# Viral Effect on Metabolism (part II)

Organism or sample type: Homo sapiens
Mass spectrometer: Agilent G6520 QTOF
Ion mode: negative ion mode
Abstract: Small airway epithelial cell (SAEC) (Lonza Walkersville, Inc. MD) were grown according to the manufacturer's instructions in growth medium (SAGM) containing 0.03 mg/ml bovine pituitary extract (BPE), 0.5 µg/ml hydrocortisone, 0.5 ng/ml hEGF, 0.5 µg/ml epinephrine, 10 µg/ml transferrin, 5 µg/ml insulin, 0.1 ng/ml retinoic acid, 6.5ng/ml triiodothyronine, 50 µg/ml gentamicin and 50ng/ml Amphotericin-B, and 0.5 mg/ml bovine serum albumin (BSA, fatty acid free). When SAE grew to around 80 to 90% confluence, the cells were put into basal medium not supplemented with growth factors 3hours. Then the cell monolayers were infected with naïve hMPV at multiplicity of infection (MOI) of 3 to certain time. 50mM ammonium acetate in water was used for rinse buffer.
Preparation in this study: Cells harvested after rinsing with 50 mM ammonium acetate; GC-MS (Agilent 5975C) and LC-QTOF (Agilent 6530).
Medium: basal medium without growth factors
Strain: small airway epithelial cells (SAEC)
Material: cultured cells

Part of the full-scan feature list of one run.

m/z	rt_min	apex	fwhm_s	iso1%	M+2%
794.949	5.43	2.1e3	201	-	-
394.974	5.43	2.0e3	124	-	-
194.056	5.43	2.0e3	144	-	-
430.973	5.43	1.9e3	48	-	-
183.010	5.43	1.5e3	76	-	-
257.046	5.45	2.1e3	109	-	-
321.208	5.45	1.8e3	50	-	-
341.028	5.45	1.7e3	52	-	-
316.063	5.47	1.3e3	38	-	-
115.074	5.48	2.6e3	103	-	-
325.022	5.50	3.1e3	31	-	-
774.556	5.52	1.6e3	20	58	-
157.016	5.52	1.3e3	7	-	-
826.501	5.53	2.0e3	36	-	-
772.542	5.55	1.3e3	25	51	-
176.983	5.57	2.1e3	116	-	-
327.015	5.57	1.4e3	19	-	-
827.502	5.58	1.2e3	17	-	-
447.272	5.60	1.4e3	53	-	-
339.033	5.62	3.1e3	76	-	-
347.084	5.62	1.3e3	37	-	-
157.085	5.62	1.2e3	27	-	-
791.552	5.63	2.4e3	24	24	-
255.028	5.67	2.2e3	63	-	-
430.974	5.67	1.7e3	68	-	-
266.151	5.68	1.9e3	62	-	-
132.936	5.70	1.3e3	105	-	-
746.530	5.72	3.3e3	28	50	-
307.014	5.72	1.9e3	52	-	-
318.147	5.72	1.3e3	12	-	-
824.488	5.73	1.7e3	31	44	-
196.998	5.77	1.2e3	15	-	-
311.169	5.78	1.4e3	57	-	-
763.522	5.80	2.1e3	30	-	-
330.981	5.83	2.8e3	73	-	-
137.025	5.83	1.6e3	45	-	-
744.515	5.83	1.4e3	26	-	-
130.993	5.85	2.9e3	147	-	-
581.366	5.85	1.6e3	135	-	-
433.288	5.85	1.6e3	10	-	-
379.083	5.85	1.5e3	48	-	-
275.107	5.87	2.2e3	12	-	-
798.472	5.87	1.9e3	29	50	-
157.016	5.87	1.4e3	9	-	-
783.496	5.88	2.8e3	32	-	-
98.952	5.88	1.2e3	114	-	-
242.177	5.90	3.7e3	79	-	-
276.050	5.90	1.4e3	74	-	-
344.984	5.90	1.4e3	36	-	-
780.478	5.92	2.0e3	30	-	-
265.029	5.92	1.6e3	12	-	-
388.133	5.92	1.3e3	15	-	-
756.475	5.93	1.5e3	26	49	-
718.501	5.95	2.5e3	32	46	22
781.476	5.97	1.7e3	31	-	-
372.109	5.97	1.6e3	46	-	-
366.053	5.97	1.2e3	101	-	-
504.169	6.02	1.6e3	15	-	-
188.939	6.02	1.4e3	79	-	-
263.099	6.02	1.2e3	14	-	-
122.968	6.03	2.0e3	76	-	-
365.263	6.03	1.6e3	27	-	-
494.968	6.07	1.8e3	142	-	-
192.070	6.08	1.6e3	112	-	-
157.086	6.08	1.3e3	43	-	-
432.263	6.10	1.3e3	119	-	-
318.148	6.10	1.3e3	51	-	-
138.942	6.12	1.7e3	97	-	-
173.958	6.12	1.6e3	76	-	-
480.967	6.12	1.5e3	25	-	-
448.261	6.13	1.4e3	117	-	-
344.986	6.17	1.5e3	15	-	-
414.252	6.17	1.4e3	130	-	-
194.986	6.17	1.4e3	36	-	-
248.049	6.18	2.3e3	84	-	-
263.043	6.18	2.2e3	12	-	-
504.168	6.18	1.9e3	14	-	-
132.999	6.18	1.5e3	12	-	-
174.957	6.18	1.3e3	110	-	-
286.047	6.18	1.2e3	39	-	-
755.458	6.20	1.2e3	91	-	-
433.292	6.23	1.8e3	41	-	-
271.021	6.23	1.6e3	46	-	-
269.044	6.25	1.7e3	75	-	-
275.054	6.25	1.3e3	27	-	-
255.027	6.27	2.3e3	43	-	-
199.170	6.27	1.8e3	85	-	-
130.060	6.27	1.2e3	33	-	-
194.939	6.28	2.0e3	103	-	-
525.142	6.28	1.5e3	44	-	-
504.163	6.30	2.1e3	30	-	-
269.047	6.30	1.8e3	6	-	-
388.135	6.30	1.6e3	19	-	-
327.015	6.30	1.4e3	55	-	-
263.042	6.32	2.2e3	8	-	-
261.126	6.32	1.5e3	72	-	-
204.913	6.32	1.3e3	73	-	-
285.260	6.32	1.2e3	14	-	-
291.101	6.33	1.8e3	39	-	-
269.246	6.33	1.7e3	61	-	-
135.034	6.33	1.3e3	29	-	-
116.963	6.35	2.9e3	116	-	-
136.937	6.35	2.4e3	119	-	-
325.022	6.37	2.9e3	54	-	-
180.992	6.37	2.9e3	149	-	-
233.002	6.37	2.2e3	16	-	-
269.044	6.37	1.6e3	15	-	-
267.075	6.40	2.8e3	63	-	-
181.069	6.40	2.0e3	54	-	-
289.071	6.40	1.7e3	34	-	-
388.131	6.40	1.5e3	26	-	-
289.119	6.40	1.2e3	7	-	-
321.207	6.42	1.6e3	56	-	-
339.033	6.43	2.7e3	26	-	-
265.031	6.43	2.0e3	47	-	-
447.271	6.43	1.3e3	67	-	-
392.139	6.45	1.5e3	22	-	-
274.054	6.47	4.2e3	111	-	-
263.045	6.47	2.5e3	14	-	-
339.197	6.47	1.3e3	18	-	-
134.973	6.47	1.2e3	72	-	-
202.052	6.48	3.8e3	47	-	-
318.150	6.48	1.3e3	7	-	-
397.132	6.48	1.2e3	13	-	-
117.059	6.50	2.6e3	42	-	-
300.114	6.50	1.3e3	34	-	-
894.944	6.52	1.4e3	124	-	-
261.057	6.53	2.4e3	41	-	-
194.986	6.53	1.3e3	20	-	-
372.111	6.53	1.3e3	12	-	-
158.083	6.55	1.2e3	39	-	-
330.121	6.57	2.6e3	12	-	-
365.103	6.57	1.9e3	16	-	-
365.263	6.57	1.5e3	27	-	-
276.050	6.58	1.6e3	32	-	-
164.036	6.62	2.7e3	44	-	-
330.980	6.62	2.4e3	43	-	-
132.997	6.62	1.7e3	47	-	-
263.040	6.63	2.3e3	7	-	-
223.014	6.63	2.0e3	20	-	-
341.013	6.63	1.4e3	14	-	-
347.011	6.63	1.3e3	44	-	-
391.093	6.65	1.6e3	33	-	-
165.026	6.65	1.2e3	34	-	-
267.078	6.67	2.3e3	7	-	-
337.235	6.67	2.1e3	66	-	-
121.029	6.68	2.4e3	201	-	-
359.068	6.70	2.7e3	25	-	-
430.980	6.70	1.4e3	8	-	-
544.963	6.73	1.5e3	21	-	-
230.986	6.75	3.2e3	22	-	-
287.100	6.75	1.9e3	44	-	-
487.178	6.75	1.6e3	15	-	-
435.114	6.77	1.6e3	10	-	-
311.169	6.77	1.5e3	10	-	-
344.981	6.77	1.3e3	20	-	-
359.130	6.78	1.8e3	15	-	-
387.046	6.78	1.7e3	8	-	-
311.167	6.78	1.6e3	16	-	-
389.037	6.78	1.3e3	16	-	-
455.180	6.80	1.8e3	27	-	-
325.184	6.80	1.6e3	119	-	-
275.103	6.80	1.4e3	15	-	-
235.179	6.80	1.4e3	7	-	-
413.118	6.80	1.3e3	15	-	-
348.115	6.85	2.0e3	9	-	-
218.995	6.85	1.5e3	23	-	-
331.087	6.87	2.7e3	19	-	-
263.036	6.87	2.1e3	4	-	-
319.026	6.87	2.1e3	24	-	-
291.122	6.87	1.9e3	8	-	-
359.128	6.87	1.8e3	11	-	-
435.121	6.87	1.3e3	5	-	-
480.968	6.87	1.3e3	28	-	-
388.815	6.87	1.2e3	24	-	-
394.974	6.90	1.6e3	25	-	-
513.109	6.90	1.5e3	16	-	-
449.129	6.92	1.8e3	24	-	-
439.185	6.92	1.4e3	21	-	-
426.153	6.92	1.3e3	23	-	-
358.134	6.95	3.9e3	21	-	-
330.099	6.95	3.5e3	12	-	-
384.143	6.95	2.8e3	23	-	-
498.221	6.95	1.5e3	20	-	-
176.985	6.95	1.3e3	13	-	-
205.018	6.97	3.3e3	14	-	-
337.234	6.97	2.2e3	29	-	-
1041.041	6.97	1.5e3	141	-	-
681.162	6.97	1.2e3	28	-	-
168.046	6.98	2.7e3	25	-	-
291.127	6.98	2.3e3	6	-	-
205.049	6.98	2.0e3	14	-	-
541.114	6.98	1.3e3	21	-	-
513.119	7.02	1.3e3	7	-	-
157.134	7.03	3.4e3	5	-	-
256.248	7.03	3.2e3	5	-	-
373.076	7.03	2.9e3	5	-	-
387.054	7.03	2.2e3	6	-	-
131.003	7.03	2.2e3	5	-	-
253.031	7.03	1.6e3	5	-	-
